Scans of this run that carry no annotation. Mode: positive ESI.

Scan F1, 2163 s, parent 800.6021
abundant (>50%) at m/z 517.2767, 519.2924, 523.3237.
less abundant (10-50%) at m/z 472.3625, 518.2819, 544.3595.
low abundance (<10%) at m/z 256.2432, 300.8883, 329.2954, 373.7656, 389.4478, 419.0277, 448.2114, 524.3271, 645.4261, 739.6938, 740.6921, 756.6101.

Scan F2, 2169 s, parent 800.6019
abundant (>50%) at m/z 519.2924, 523.3237.
less abundant (10-50%) at m/z 517.2772, 518.2800, 544.3623, 645.4282.
low abundance (<10%) at m/z 217.8586, 252.1208, 293.2740, 329.3023, 439.9248, 448.2153, 472.3628, 581.7139, 615.4948, 714.4512, 739.6872, 777.0910.

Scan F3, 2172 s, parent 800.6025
abundant (>50%) at m/z 517.2765, 519.2927, 523.3237.
less abundant (10-50%) at m/z 448.2190, 518.2811, 544.3628, 645.4318.
low abundance (<10%) at m/z 280.1537, 293.2986, 293.3139, 356.8112, 451.3741, 473.0558, 643.4098, 652.6079, 732.1492, 756.6124, 773.8333.

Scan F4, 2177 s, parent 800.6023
abundant (>50%) at m/z 519.2930, 523.3243.
less abundant (10-50%) at m/z 472.3607, 517.2775, 518.2796, 544.3618.
low abundance (<10%) at m/z 246.0182, 252.1112, 389.4518, 425.5241, 425.9646, 446.9222, 448.2111, 537.0357, 543.5414, 561.1930, 583.5267, 630.8603.

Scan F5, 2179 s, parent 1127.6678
abundant (>50%) at m/z 845.4131, 847.4291.
less abundant (10-50%) at m/z 846.4165, 848.4316.
low abundance (<10%) at m/z 389.4651, 419.0425, 448.2373, 509.1479, 645.4605, 652.8648, 683.3619, 685.3752, 965.6174, 966.6201, 975.2661, 1008.5338, 1064.6613, 1095.2169.

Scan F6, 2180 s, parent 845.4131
abundant (>50%) at m/z 683.3611.
less abundant (10-50%) at m/z 509.1480, 684.3648.
low abundance (<10%) at m/z 252.1220, 269.7507, 329.2997, 347.0974, 421.8111, 448.2128, 473.0854, 525.1434, 565.1703, 567.1907, 585.6313, 645.4279, 721.3387, 763.6242, 833.9299.

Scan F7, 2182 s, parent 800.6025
abundant (>50%) at m/z 519.2936, 523.3242.
less abundant (10-50%) at m/z 329.3064, 448.2204, 472.3627, 517.2789, 544.3639, 645.4372.
low abundance (<10%) at m/z 293.2003, 329.3325, 389.4724, 457.7196, 469.3723, 518.2858, 526.1932, 538.2711, 702.1685, 710.7188.

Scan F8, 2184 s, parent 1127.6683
abundant (>50%) at m/z 845.4132.
less abundant (10-50%) at m/z 846.4167, 847.4294, 848.4307.
low abundance (<10%) at m/z 329.3149, 448.2323, 509.1496, 567.1848, 645.4545, 683.3602, 700.4399, 803.0226, 965.6150, 966.6157, 974.7233, 975.1085, 1008.5180, 1095.6703.

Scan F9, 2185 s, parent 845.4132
abundant (>50%) at m/z 683.3608.
less abundant (10-50%) at m/z 509.1474, 684.3642.
low abundance (<10%) at m/z 347.0950, 389.3738, 389.4455, 448.2193, 473.0927, 491.5002, 515.1826, 524.9262, 565.1744, 567.1879, 606.1143, 645.4384, 664.2329, 803.0254, 841.0767.

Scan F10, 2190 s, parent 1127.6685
abundant (>50%) at m/z 845.4131.
less abundant (10-50%) at m/z 846.4168, 847.4287, 848.4313.
low abundance (<10%) at m/z 302.7697, 448.2213, 509.1483, 645.4410, 683.3613, 685.3774, 803.0361, 965.6115, 966.6182, 974.9323, 1008.4869, 1064.6282, 1094.0574, 1109.4832.

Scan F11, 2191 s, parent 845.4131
abundant (>50%) at m/z 683.3608.
less abundant (10-50%) at m/z 509.1509, 684.3644.
low abundance (<10%) at m/z 256.2986, 347.0952, 373.7890, 389.4530, 448.2198, 473.0799, 510.1489, 521.3080, 525.1456, 565.1753, 582.1809, 645.4313, 732.8594, 803.0367, 817.2996.

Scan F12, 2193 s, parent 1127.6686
abundant (>50%) at m/z 845.4131.
less abundant (10-50%) at m/z 846.4169, 847.4297, 848.4330.
low abundance (<10%) at m/z 448.2314, 509.1504, 645.4515, 683.3615, 685.3765, 803.0422, 965.6188, 966.6224, 974.9074, 975.2578, 1008.5166, 1086.4266, 1086.7310, 1094.3871.

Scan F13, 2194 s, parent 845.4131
abundant (>50%) at m/z 683.3613.
less abundant (10-50%) at m/z 509.1479, 684.3652.
low abundance (<10%) at m/z 252.1192, 276.1812, 293.2066, 293.3679, 347.0953, 389.4663, 401.3537, 448.2128, 510.1544, 521.3113, 567.1881, 645.4244, 789.4097, 803.0262, 841.0768.

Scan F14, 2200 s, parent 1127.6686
abundant (>50%) at m/z 845.4135.
less abundant (10-50%) at m/z 846.4170, 847.4291, 848.4342.
low abundance (<10%) at m/z 302.7997, 448.2281, 509.1468, 645.4433, 683.3616, 732.9340, 965.6169, 974.8221, 975.0726, 975.1569, 975.2621, 1008.5078, 1087.6199, 1095.8188.

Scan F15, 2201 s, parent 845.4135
abundant (>50%) at m/z 683.3611.
less abundant (10-50%) at m/z 509.1491, 684.3654.
low abundance (<10%) at m/z 252.1229, 256.3235, 310.9031, 368.9656, 389.4697, 424.1686, 448.2188, 467.3328, 565.1689, 567.1891, 603.1373, 645.4377, 740.8130, 789.7957, 803.0370.

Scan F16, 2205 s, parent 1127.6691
abundant (>50%) at m/z 845.4139.
less abundant (10-50%) at m/z 846.4180, 847.4300, 848.4340.
low abundance (<10%) at m/z 329.3045, 373.8049, 448.2212, 509.1460, 652.6027, 683.3626, 843.3964, 965.6161, 966.6251, 974.8749, 1008.3419, 1008.4940, 1086.5865, 1094.2153.

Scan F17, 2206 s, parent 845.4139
abundant (>50%) at m/z 683.3619.
less abundant (10-50%) at m/z 509.1484, 684.3657.
low abundance (<10%) at m/z 251.7577, 293.2007, 329.2542, 389.4235, 410.0567, 419.0262, 426.9360, 446.8600, 448.2075, 562.3115, 565.2234, 641.8976, 645.4337, 652.6782, 803.0344.

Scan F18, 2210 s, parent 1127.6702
abundant (>50%) at m/z 845.4138.
less abundant (10-50%) at m/z 846.4177, 847.4299, 848.4324.
low abundance (<10%) at m/z 351.0179, 448.2263, 617.9149, 645.4402, 683.3628, 716.6391, 965.6122, 975.2159, 1008.4960, 1059.3154, 1064.6161, 1086.6569, 1086.8854, 1094.9956.

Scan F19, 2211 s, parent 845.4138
abundant (>50%) at m/z 683.3615.
less abundant (10-50%) at m/z 509.1481, 684.3658.
low abundance (<10%) at m/z 231.2243, 252.1332, 293.3478, 329.3158, 347.0943, 378.3641, 389.4422, 448.2375, 565.1740, 576.9747, 603.3791, 605.4335, 645.4622, 732.5787, 803.0386.

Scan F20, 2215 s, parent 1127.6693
abundant (>50%) at m/z 845.4138.
less abundant (10-50%) at m/z 846.4171, 847.4293, 848.4337.
low abundance (<10%) at m/z 329.2966, 389.4366, 448.2388, 683.3604, 732.7165, 965.6147, 974.7696, 974.8762, 975.1674, 1008.4697, 1087.4109, 1091.6226, 1095.6742, 1099.6982.

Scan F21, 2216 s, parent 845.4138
abundant (>50%) at m/z 683.3618.
less abundant (10-50%) at m/z 509.1487, 645.4253, 684.3651.
low abundance (<10%) at m/z 329.2985, 345.3231, 347.0949, 448.2175, 473.1026, 507.4796, 548.4924, 567.1942, 638.8978, 645.9467, 778.5891, 779.8842, 803.0339, 815.1778.

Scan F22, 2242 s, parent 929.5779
abundant (>50%) at m/z 651.2819.
less abundant (10-50%) at m/z 591.2619, 609.2712, 652.2847, 799.6061.
low abundance (<10%) at m/z 373.8010, 389.4788, 448.2380, 549.2516, 592.2693, 610.2748, 645.4595, 650.2739, 673.5053, 800.6076, 887.5682, 888.5683, 911.7350.

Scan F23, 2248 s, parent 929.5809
abundant (>50%) at m/z 651.2820.
less abundant (10-50%) at m/z 591.2612, 609.2714, 652.2848, 799.6077.
low abundance (<10%) at m/z 389.4606, 448.2191, 549.2507, 592.2652, 610.2770, 617.9221, 650.2754, 800.6094, 803.0488, 827.1677, 887.5661, 888.5698, 911.7305.

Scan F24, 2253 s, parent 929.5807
abundant (>50%) at m/z 651.2823.
less abundant (10-50%) at m/z 591.2611, 609.2718, 652.2863, 799.6064.
low abundance (<10%) at m/z 389.4774, 448.2198, 473.0499, 592.2678, 608.2684, 610.2752, 615.4997, 650.2772, 800.6079, 803.0510, 887.5673, 888.5701, 911.7305.

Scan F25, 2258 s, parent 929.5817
abundant (>50%) at m/z 651.2823.
less abundant (10-50%) at m/z 591.2619, 609.2703, 652.2864, 799.6060.
low abundance (<10%) at m/z 389.4702, 448.2315, 482.3343, 549.2521, 592.2629, 610.2754, 645.4478, 679.5118, 790.0313, 800.6080, 887.5714, 888.5702, 911.7316.

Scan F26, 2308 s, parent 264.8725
abundant (>50%) at m/z 264.8725.
less abundant (10-50%) at m/z 246.8618.
low abundance (<10%) at m/z 100.0885, 116.0250, 157.0281, 172.9452, 195.9080, 200.7640, 244.1100.

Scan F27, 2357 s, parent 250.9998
abundant (>50%) at m/z 98.9841, 174.9920.
low abundance (<10%) at m/z 57.9550, 58.9086, 66.0891, 66.9889, 72.9684, 73.9372, 84.0701, 97.0319, 113.9205, 130.0296, 153.8847, 190.0241, 196.7724, 200.7662, 208.2090, 247.1265.

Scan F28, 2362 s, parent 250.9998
abundant (>50%) at m/z 98.9842, 174.9921.
low abundance (<10%) at m/z 72.0291, 83.0603, 128.8955, 139.9323, 152.9820, 154.8183, 167.9826, 182.9617, 199.2108, 200.7641, 203.7785, 223.2028, 223.9297, 234.9585, 246.0364, 248.8082.

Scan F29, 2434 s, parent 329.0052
abundant (>50%) at m/z 252.9968.
less abundant (10-50%) at m/z 174.9920, 176.9890, 250.9998.
low abundance (<10%) at m/z 98.9842, 106.1381, 135.9394, 160.9963, 175.9957, 195.1228, 195.1837, 200.7635, 203.7758, 227.7837, 252.0034, 252.1193, 293.2155, 303.3226.

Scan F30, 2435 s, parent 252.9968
abundant (>50%) at m/z 98.9841, 174.9919, 176.9890.
low abundance (<10%) at m/z 63.0310, 76.9048, 90.9361, 95.0362, 102.9143, 146.8312, 164.1745, 169.9168, 181.0085, 188.9184, 203.7755, 209.8895, 221.0769, 240.1800.

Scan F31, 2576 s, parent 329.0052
abundant (>50%) at m/z 250.9997, 252.9967.
less abundant (10-50%) at m/z 98.9841, 174.9920, 176.9890.
low abundance (<10%) at m/z 112.1009, 115.1531, 170.0596, 185.9071, 195.1227, 199.1947, 203.7624, 209.9627, 240.7827, 252.0033, 255.0932, 304.2547, 322.0102.

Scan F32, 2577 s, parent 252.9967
abundant (>50%) at m/z 98.9842, 174.9920, 176.9890.
low abundance (<10%) at m/z 70.0332, 73.1019, 75.1048, 80.8790, 83.0604, 114.1368, 165.0237, 199.1918, 203.7626, 212.8153, 214.9897, 233.8460, 243.2291, 246.2592, 247.8556.

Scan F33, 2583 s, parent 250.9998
abundant (>50%) at m/z 98.9842, 174.9920.
low abundance (<10%) at m/z 55.9643, 109.1305, 122.0474, 132.8234, 132.9147, 139.8461, 143.9881, 146.9503, 177.9779, 179.1365, 187.0634, 199.1978, 213.7722.

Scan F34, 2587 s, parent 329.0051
abundant (>50%) at m/z 250.9999, 252.9968.
less abundant (10-50%) at m/z 98.9841, 174.9920, 176.9890, 252.0034.
low abundance (<10%) at m/z 118.0966, 128.9127, 140.1835, 195.1226, 204.2441, 271.9122, 286.6976, 297.2521.

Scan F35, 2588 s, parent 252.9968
abundant (>50%) at m/z 98.9842, 174.9922, 176.9892.
low abundance (<10%) at m/z 70.9098, 71.0205, 75.9786, 85.0931, 93.0405, 99.9116, 115.0840, 120.8967, 128.0725, 170.0509, 183.1261, 201.8674, 202.1401, 222.9765, 232.1618.

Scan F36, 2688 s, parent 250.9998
abundant (>50%) at m/z 98.9842, 174.9921.
low abundance (<10%) at m/z 61.9732, 70.9365, 72.1023, 113.0677, 115.8771, 120.1181, 134.0397, 149.1162, 157.0539, 186.8857, 203.7586, 203.9447, 206.8988, 228.8576, 239.7338.

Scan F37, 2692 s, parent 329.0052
abundant (>50%) at m/z 250.9998, 252.9967.
less abundant (10-50%) at m/z 98.9842, 174.9920, 176.9890, 252.0031.
low abundance (<10%) at m/z 84.8829, 98.9498, 132.9228, 195.0869, 195.1225, 204.8082, 256.1785, 284.0760, 293.2018, 293.2113, 293.3316, 293.3460.

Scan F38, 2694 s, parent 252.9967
abundant (>50%) at m/z 98.9841, 174.9920, 176.9891.
low abundance (<10%) at m/z 55.0011, 64.9356, 65.9720, 70.9325, 94.9922, 101.1350, 107.8615, 122.9286, 135.9667, 140.1700, 155.9167, 199.1879, 206.1949, 244.1215.

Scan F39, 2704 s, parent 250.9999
abundant (>50%) at m/z 98.9842, 174.9921.
low abundance (<10%) at m/z 55.9050, 61.9496, 76.0427, 95.0320, 102.9185, 131.0774, 136.1495, 148.1484, 168.0454, 172.8490, 173.0192, 194.1614, 199.1900, 203.7611, 210.1854, 236.1983.

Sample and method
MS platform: LTQ Orbitrap
Sample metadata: run type: blank
Dataset: Exploring the Chemical Space of Seaweeds and Microalgae Using Comparative Metabolomics
